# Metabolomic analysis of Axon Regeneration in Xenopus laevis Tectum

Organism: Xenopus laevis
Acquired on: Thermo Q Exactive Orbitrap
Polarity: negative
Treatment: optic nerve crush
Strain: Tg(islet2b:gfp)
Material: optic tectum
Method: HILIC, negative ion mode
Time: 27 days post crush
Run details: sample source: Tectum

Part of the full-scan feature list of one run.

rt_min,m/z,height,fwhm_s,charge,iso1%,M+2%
13.22,196.947,4.8e3,17,-,-,-
13.22,236.096,4.2e3,13,-,-,-
13.22,146.938,3.8e3,9,-,-,-
13.22,166.834,3.8e3,13,-,-,-
13.22,238.932,3.6e3,14,-,-,-
13.22,218.960,3.5e3,9,-,-,-
13.22,105.959,3.4e3,9,-,-,-
13.22,182.896,3.2e3,8,-,-,-
13.22,250.112,3.2e3,10,-,-,-
13.22,208.940,2.9e3,7,-,-,-
13.22,150.941,2.9e3,10,-,-,-
13.22,217.860,2.9e3,8,-,-,-
13.22,193.918,2.9e3,8,-,-,-
13.22,258.916,2.8e3,9,-,-,-
13.22,305.964,2.5e3,8,-,-,-
13.22,267.848,2.4e3,8,-,-,-
13.22,232.109,2.4e3,7,-,-,-
13.22,91.876,2.3e3,27,-,-,-
13.22,128.877,2.3e3,9,-,-,-
13.22,87.719,2.3e3,6,-,-,-
13.22,121.943,2.3e3,7,-,-,-
13.22,172.941,2.3e3,10,-,-,-
13.22,789.503,2.1e3,32,-,-,-
13.22,196.912,2.1e3,8,-,-,-
13.22,281.864,2.0e3,9,-,-,-
13.22,220.960,1.6e3,8,-,-,-
13.22,209.061,1.4e3,29,-,-,-
13.27,92.006,4.1e4,5,-,-,-
13.27,166.832,3.4e4,7,-,-,-
13.27,128.959,3.4e4,4,-,-,-
13.27,439.685,3.3e4,8,-,-,-
13.27,441.682,3.2e4,9,-,-,-
13.27,259.817,3.0e4,10,-,-,-
13.27,92.927,2.5e4,5,-,-,-
13.27,163.839,2.5e4,6,-,-,-
13.27,443.679,2.1e4,8,-,-,-
13.27,136.861,1.5e4,6,-,-,-
13.27,381.160,1.3e4,8,-,-,-
13.27,437.688,1.3e4,12,-,-,-
13.27,94.989,1.1e4,13,-,-,-
13.27,257.053,1.1e4,7,-,-,-
13.27,162.842,1.0e4,10,-,-,-
13.27,469.713,1.0e4,9,-,-,-
13.27,140.912,9.3e3,7,-,-,-
13.27,445.676,9.2e3,8,-,-,-
13.27,467.716,8.4e3,7,-,-,-
13.27,119.946,8.4e3,7,-,-,-
13.27,174.955,8.3e3,9,-,-,-
13.27,214.135,8.2e3,13,-,-,-
13.27,138.859,7.7e3,7,-,-,-
13.27,177.844,7.1e3,9,-,-,-
13.27,129.975,6.9e3,13,-,-,-
13.27,125.899,6.8e3,9,-,-,-
13.27,179.841,6.7e3,9,-,-,-
13.27,179.902,6.6e3,9,-,-,-
13.27,155.873,6.4e3,8,-,-,-
13.27,421.227,6.4e3,12,-,-,-
13.27,228.994,6.3e3,7,-,-,-
13.27,411.653,6.3e3,10,-,-,-
13.27,416.609,6.0e3,10,-,-,-
13.27,330.964,5.9e3,14,-,-,-
13.27,253.827,5.9e3,9,-,-,-
13.27,169.873,5.7e3,12,-,-,-
13.27,118.930,5.6e3,13,-,-,-
13.27,171.870,5.4e3,9,-,-,-
13.27,258.819,5.2e3,9,-,-,-
13.27,125.898,4.9e3,12,-,-,-
13.27,192.928,4.8e3,7,-,-,-
13.27,188.971,4.6e3,8,-,-,-
13.27,152.883,4.6e3,10,-,-,-
13.27,259.050,4.3e3,9,-,-,-
13.27,231.932,4.3e3,9,-,-,-
13.27,191.855,4.1e3,9,-,-,-
13.27,222.080,4.1e3,9,-,-,-
13.27,116.003,4.0e3,15,-,-,-
13.27,206.944,3.9e3,9,-,-,-
13.27,185.865,3.8e3,9,-,-,-
13.27,265.851,3.6e3,7,-,-,-
13.27,183.889,3.6e3,7,-,-,-
13.27,108.901,3.5e3,9,-,-,-
13.27,162.902,3.1e3,19,-,-,-
13.27,130.956,3.0e3,7,-,-,-
13.27,279.867,3.0e3,9,-,-,-
13.27,174.864,3.0e3,8,-,-,-
13.27,116.971,2.9e3,9,-,-,-
13.27,241.758,2.8e3,8,-,-,-
13.27,219.845,2.8e3,9,-,-,-
13.27,160.915,2.7e3,16,-,-,-
13.27,70.945,2.5e3,7,-,-,-
13.27,280.070,2.3e3,10,-,-,-
13.27,181.899,2.3e3,8,-,-,-
13.27,432.583,2.1e3,25,-,-,-
13.27,160.837,2.1e3,8,-,-,-
13.27,159.878,1.9e3,8,-,-,-
13.27,192.051,1.9e3,10,-,-,-
13.27,223.798,1.8e3,9,-,-,-
13.27,120.927,1.8e3,9,-,-,-
13.27,225.846,1.5e3,9,-,-,-
13.27,384.936,1.5e3,26,-,-,-
13.27,221.053,1.4e3,8,-,-,-
13.29,87.719,2.1e3,6,-,-,-
13.29,87.716,2.0e3,4,-,-,-
13.31,94.924,1.2e4,6,-,-,-
13.31,162.841,9.7e3,7,-,-,-
13.31,89.023,2.6e3,8,-,-,-
13.31,110.898,2.3e3,9,-,-,-
13.31,252.109,1.6e3,7,-,-,-
13.31,68.994,1.5e3,6,-,-,-
13.32,159.844,2.2e4,14,-,-,-
13.32,164.838,9.7e3,8,-,-,-
13.32,203.799,9.0e3,13,-,-,-
13.32,135.970,7.8e3,10,-,-,-
13.32,211.065,5.9e3,7,-,-,-
13.32,789.471,2.0e3,6,-,-,-
13.32,87.721,1.9e3,19,-,-,-
13.34,180.972,2.3e4,4,-,-,-
13.34,142.909,4.4e3,16,-,-,-
13.34,332.922,2.9e3,17,-,-,-
13.34,789.487,2.8e3,16,-,-,-
13.34,87.723,2.8e3,12,-,-,-
13.34,254.997,1.7e3,9,-,-,-
13.41,219.855,3.2e4,4,-,-,-
13.41,92.006,2.7e4,6,-,-,-
13.41,180.973,2.3e4,5,-,-,-
13.41,128.959,1.9e4,5,-,-,-
13.41,248.961,1.1e4,5,-,-,-
13.41,94.924,1.0e4,10,-,-,-
13.41,223.849,9.4e3,8,-,-,-
13.41,194.988,5.7e3,5,-,-,-
13.41,129.975,5.4e3,5,-,-,-
13.43,158.846,2.1e4,7,-,-,-
13.43,92.927,1.8e4,8,-,-,-
13.43,119.034,1.2e4,6,-,-,-
13.43,187.861,1.1e4,7,-,-,-
13.43,93.007,8.7e3,9,-,-,-
13.43,189.858,7.2e3,9,-,-,-
13.43,136.861,7.0e3,7,-,-,-
13.43,107.993,6.3e3,8,-,-,-
13.43,119.946,3.4e3,6,-,-,-
13.43,325.185,2.2e3,13,-,-,-
13.43,197.801,1.5e3,13,-,-,-
13.48,219.097,4.5e3,7,-,-,-
13.48,118.000,3.4e3,8,-,-,-
13.48,167.931,3.1e3,17,-,-,-
13.48,197.802,2.9e3,13,-,-,-
13.48,130.956,1.8e3,17,-,-,-
13.48,72.942,1.7e3,28,-,-,-
13.48,87.726,1.6e3,17,-,-,-
13.48,96.921,1.4e3,14,-,-,-
13.50,261.814,2.8e3,8,-,-,-
13.53,164.836,3.4e4,4,-,-,-
13.59,467.716,5.3e3,13,-,-,-
13.59,179.841,2.5e3,8,-,-,-
13.59,193.918,1.8e3,7,-,-,-
13.59,192.928,1.6e3,9,-,-,-
13.59,191.855,1.5e3,13,-,-,-
13.60,205.839,3.0e4,4,-,-,-
13.60,207.836,2.8e4,5,-,-,-
13.60,235.084,2.5e4,4,1,15,-
13.60,259.817,2.4e4,3,-,-,-
13.60,439.685,2.0e4,18,-,-,-
13.60,136.862,1.8e4,4,-,-,-
13.60,158.846,1.8e4,4,-,-,-
13.60,161.842,1.7e4,4,-,-,-
13.60,180.972,1.6e4,6,-,-,-
13.60,258.047,1.5e4,4,-,-,-
13.60,443.679,1.4e4,19,-,-,-
13.60,128.959,1.2e4,6,-,-,-
13.60,163.839,9.7e3,4,-,-,-
13.60,381.161,8.8e3,4,-,-,-
13.60,162.841,8.8e3,3,-,-,-
13.60,209.834,8.6e3,4,-,-,-
13.60,166.833,8.4e3,4,-,-,-
13.60,127.000,8.4e3,4,-,-,-
13.60,140.912,8.0e3,4,-,-,-
13.60,136.861,8.0e3,4,-,-,-
13.60,188.897,6.5e3,6,-,-,-
13.60,469.713,6.1e3,6,-,-,-
13.60,155.873,5.5e3,12,-,-,-
13.60,200.119,5.4e3,4,-,-,-
13.60,421.227,5.4e3,4,-,-,-
13.60,148.007,5.0e3,4,-,-,-
13.60,186.103,4.9e3,5,1,18,-
13.60,119.946,4.9e3,4,-,-,-
13.60,135.970,4.5e3,4,-,-,-
13.60,253.827,4.2e3,3,-,-,-
13.60,256.822,4.1e3,9,-,-,-
13.60,182.022,3.9e3,5,-,-,-
13.60,125.899,3.9e3,5,-,-,-
13.60,173.084,3.8e3,4,-,-,-
13.60,258.819,3.7e3,3,-,-,-
13.60,174.955,3.7e3,17,-,-,-
13.60,231.932,3.3e3,5,-,-,-
13.60,138.859,3.2e3,3,-,-,-
13.60,116.927,3.2e3,4,-,-,-
13.60,150.886,2.8e3,5,-,-,-
13.60,261.814,2.8e3,3,-,-,-
13.60,125.898,2.5e3,14,-,-,-
13.60,418.606,2.4e3,12,-,-,-
13.60,415.647,2.2e3,17,-,-,-
